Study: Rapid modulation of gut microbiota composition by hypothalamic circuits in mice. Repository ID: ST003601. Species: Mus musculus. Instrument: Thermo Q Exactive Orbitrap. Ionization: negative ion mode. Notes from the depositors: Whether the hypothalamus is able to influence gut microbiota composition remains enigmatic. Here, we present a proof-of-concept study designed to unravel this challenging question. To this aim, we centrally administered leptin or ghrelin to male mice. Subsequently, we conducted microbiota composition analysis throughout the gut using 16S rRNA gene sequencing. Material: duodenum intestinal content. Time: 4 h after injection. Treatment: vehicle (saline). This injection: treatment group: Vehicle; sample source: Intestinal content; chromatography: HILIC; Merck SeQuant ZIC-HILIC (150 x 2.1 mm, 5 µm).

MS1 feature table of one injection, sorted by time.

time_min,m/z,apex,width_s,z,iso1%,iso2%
13.23,159.973,7.3e4,23,-,-,-
13.23,191.057,7.0e4,103,-,-,-
13.23,280.029,6.6e4,26,-,-,-
13.23,102.029,6.4e4,52,-,-,-
13.23,267.953,5.6e4,42,-,-,-
13.23,174.957,5.6e4,16,-,-,-
13.23,174.003,5.3e4,19,-,-,-
13.23,63.993,5.2e4,23,-,-,-
13.23,189.859,4.3e4,13,-,-,-
13.23,194.925,4.3e4,23,-,-,-
13.23,263.038,4.2e4,16,-,-,-
13.23,141.032,3.7e4,100,-,-,-
13.23,210.071,3.1e4,48,-,-,-
13.29,267.146,2.8e5,13,-,-,-
13.29,71.014,2.6e5,52,-,-,-
13.29,72.993,7.3e4,36,-,-,-
13.29,61.990,2.8e4,16,-,-,-
13.34,68.996,3.7e5,16,-,-,-
13.34,90.980,3.1e5,19,-,-,-
13.34,376.278,2.8e4,32,-,-,-
13.39,711.223,8.4e4,16,-,-,-
13.39,229.005,8.0e4,52,-,-,-
13.39,178.073,4.7e4,61,-,-,-
13.39,240.081,3.5e4,42,-,-,-
13.39,165.032,2.8e4,35,-,-,-
13.39,199.110,2.7e4,36,-,-,-
13.39,253.057,2.3e4,23,-,-,-
13.45,75.009,4.7e5,65,-,-,-
13.45,90.981,4.4e5,52,-,-,-
13.45,333.059,2.3e5,19,-,-,-
13.45,354.073,1.7e5,19,-,-,-
13.45,78.958,9.9e4,13,-,-,-
13.45,362.051,9.6e4,23,-,-,-
13.45,200.094,4.7e4,26,-,-,-
13.45,152.997,4.2e4,26,-,-,-
13.45,291.072,4.1e4,42,-,-,-
13.45,183.005,3.4e4,23,-,-,-
13.50,273.020,5.6e5,16,-,-,-
13.50,370.089,4.1e5,19,-,-,-
13.50,292.072,3.2e5,16,-,-,-
13.50,319.091,2.6e5,19,-,-,-
13.50,387.115,2.4e5,13,-,-,-
13.50,386.033,1.7e5,13,-,-,-
13.50,317.010,1.6e5,16,-,-,-
13.50,255.010,1.2e5,16,-,-,-
13.50,296.982,1.0e5,19,-,-,-
13.50,312.929,5.1e4,16,-,-,-
13.50,163.051,2.9e4,35,-,-,-
13.55,91.019,8.3e4,87,-,-,-
13.55,91.991,7.0e4,174,-,-,-
13.55,310.932,6.3e4,32,-,-,-
13.55,110.026,4.3e4,68,-,-,-
13.61,68.996,3.8e5,13,-,-,-
13.61,90.982,3.5e5,19,-,-,-
13.61,161.058,2.8e5,13,-,-,-
13.61,133.010,7.1e4,35,-,-,-
13.61,138.986,6.7e4,13,-,-,-
13.61,438.076,6.7e4,19,-,-,-
13.61,201.125,6.4e4,29,-,-,-
13.61,303.131,4.2e4,26,-,-,-
13.61,220.962,3.1e4,16,-,-,-
13.66,227.067,3.5e4,74,-,-,-
13.66,164.029,2.9e4,29,-,-,-
13.66,138.057,2.6e4,19,-,-,-
13.71,606.074,6.3e5,16,1,22,-
13.71,540.053,4.8e5,16,1,19,-
13.71,175.026,2.0e5,58,-,-,-
13.71,224.042,2.0e5,55,-,-,-
13.71,182.983,1.8e5,29,-,-,-
13.71,159.966,7.2e4,42,-,-,-
13.71,341.109,6.8e4,23,-,-,-
13.71,215.033,6.4e4,42,-,-,-
13.71,188.057,5.8e4,68,-,-,-
13.71,233.930,5.8e4,36,-,-,-
13.71,267.953,3.6e4,55,-,-,-
13.71,174.042,3.6e4,36,-,-,-
13.71,180.068,3.5e4,71,-,-,-
13.71,127.041,3.0e4,45,-,-,-
13.77,75.009,4.2e5,26,-,-,-
13.77,248.922,3.1e5,55,-,-,-
13.77,259.105,1.5e5,10,-,-,-
13.77,232.932,1.4e5,58,-,-,-
13.77,498.232,1.1e5,13,-,-,-
13.77,197.023,1.0e5,61,-,-,-
13.77,63.993,6.1e4,49,-,-,-
13.77,188.983,4.7e4,55,-,-,-
13.77,457.206,4.7e4,19,-,-,-
13.77,138.032,2.9e4,65,-,-,-
13.77,174.948,2.9e4,19,-,-,-
13.82,711.223,4.5e5,16,-,-,-
13.82,91.029,2.4e5,19,-,-,-
13.82,665.215,1.0e5,29,-,-,-
13.82,229.005,9.9e4,71,-,-,-
13.82,145.015,4.5e4,100,-,-,-
13.82,82.946,4.5e4,71,-,-,-
13.82,199.020,3.5e4,29,-,-,-
13.82,245.947,3.2e4,19,-,-,-
13.88,90.981,3.7e5,23,-,-,-
13.88,86.000,3.3e5,61,-,-,-
13.88,71.014,2.8e5,36,-,-,-
13.88,140.013,1.1e5,55,-,-,-
13.88,142.983,8.4e4,49,-,-,-
13.88,221.903,5.0e4,49,-,-,-
13.88,62.985,4.4e4,26,-,-,-
13.88,124.016,3.4e4,19,-,-,-
13.88,184.062,2.4e4,42,-,-,-
13.93,191.068,8.2e5,13,-,-,-
13.93,232.094,5.9e5,13,-,-,-
13.93,164.958,1.6e5,55,-,-,-
13.93,295.089,1.3e5,10,-,-,-
13.93,259.022,1.2e5,39,-,-,-
13.93,112.042,4.8e4,19,-,-,-
13.93,116.909,4.4e4,52,-,-,-
13.93,226.997,4.3e4,52,-,-,-
13.93,194.083,4.2e4,55,-,-,-
13.98,91.027,3.8e5,13,-,-,-
13.98,135.032,3.2e5,48,1,8,-
13.98,217.992,8.1e4,55,-,-,-
13.98,126.021,5.7e4,158,-,-,-
13.98,192.068,5.4e4,129,-,-,-
13.98,172.099,5.4e4,222,-,-,-
13.98,107.995,5.0e4,49,-,-,-
13.98,73.971,4.7e4,29,-,-,-
13.98,323.029,3.5e4,23,-,-,-
13.98,243.010,3.1e4,32,-,-,-
13.98,666.163,2.4e4,29,-,-,-
14.04,248.960,9.7e4,45,-,-,-
14.04,254.015,9.2e4,52,-,-,-
14.04,229.006,8.7e4,68,-,-,-
14.04,99.010,6.7e4,171,-,-,-
14.04,181.948,6.6e4,52,-,-,-
14.04,232.945,6.1e4,45,-,-,-
14.04,154.929,5.3e4,45,-,-,-
14.04,69.009,3.9e4,94,-,-,-
14.04,257.078,3.0e4,29,-,-,-
14.04,165.032,2.6e4,26,-,-,-
14.04,170.047,2.4e4,36,-,-,-
14.09,68.996,4.2e5,36,-,-,-
14.09,182.999,1.3e5,10,-,-,-
14.09,96.010,7.8e4,68,-,-,-
14.09,248.078,5.3e4,212,-,-,-
14.15,779.211,1.0e5,19,-,-,-
14.15,203.937,9.1e4,61,-,-,-
14.15,701.194,7.1e4,19,-,-,-
14.15,357.251,5.6e4,42,-,-,-
14.15,129.032,3.7e4,61,-,-,-
14.15,180.067,3.4e4,35,-,-,-
14.15,168.068,3.0e4,42,-,-,-
14.15,173.094,3.0e4,26,-,-,-
14.20,158.058,2.4e5,264,-,-,-
14.20,439.231,1.8e5,16,-,-,-
14.20,157.013,1.4e5,52,-,-,-
14.20,157.977,1.3e5,39,-,-,-
14.20,210.932,4.6e4,42,-,-,-
14.20,170.946,4.1e4,42,-,-,-
14.20,188.934,3.4e4,39,-,-,-
14.20,316.948,3.0e4,29,-,-,-
14.20,197.891,2.9e4,26,-,-,-
14.26,172.959,1.3e5,55,-,-,-
14.26,189.932,9.2e4,58,-,-,-
14.26,565.048,8.8e4,16,-,-,-
14.26,236.954,4.2e4,39,-,-,-
14.26,129.938,3.9e4,16,-,-,-
14.26,170.872,2.5e4,36,-,-,-
14.31,711.222,4.2e5,23,1,26,-
14.31,91.028,3.8e5,55,-,-,-
14.31,135.033,3.2e5,45,-,-,-
14.31,90.980,1.6e5,13,-,-,-
14.31,90.988,7.4e4,97,-,-,-
14.31,466.242,6.9e4,13,-,-,-
14.31,118.905,4.8e4,36,-,-,-
14.31,240.911,3.9e4,48,-,-,-
14.31,368.194,3.1e4,16,-,-,-
14.31,185.058,3.1e4,26,-,-,-
14.36,68.996,3.7e5,13,-,-,-
14.36,728.212,1.1e5,19,-,-,-
14.36,182.981,1.1e5,26,-,-,-
14.36,169.052,1.0e5,58,-,-,-
14.36,116.930,6.7e4,35,-,-,-
14.36,144.925,4.0e4,26,-,-,-
14.36,143.072,3.8e4,36,-,-,-
14.36,233.936,3.8e4,45,-,-,-
14.36,186.078,3.5e4,55,-,-,-
14.36,236.005,3.3e4,23,-,-,-
14.42,187.862,5.3e5,39,-,-,-
14.42,160.843,4.4e5,36,-,-,-
14.42,129.977,4.4e5,55,-,-,-
14.42,162.840,4.2e5,36,-,-,-
14.42,235.954,3.4e5,42,-,-,-
14.42,189.859,3.2e5,32,-,-,-
14.42,71.014,2.7e5,55,-,-,-
14.42,119.948,1.8e5,42,-,-,-
14.42,338.183,1.8e5,13,-,-,-
14.42,180.974,1.7e5,55,-,-,-
14.42,102.958,1.4e5,42,-,-,-
14.42,174.003,1.1e5,26,-,-,-
14.42,159.973,8.8e4,48,-,-,-
14.42,88.041,7.4e4,110,-,-,-
14.42,258.916,7.1e4,39,-,-,-
14.42,130.959,7.1e4,52,-,-,-
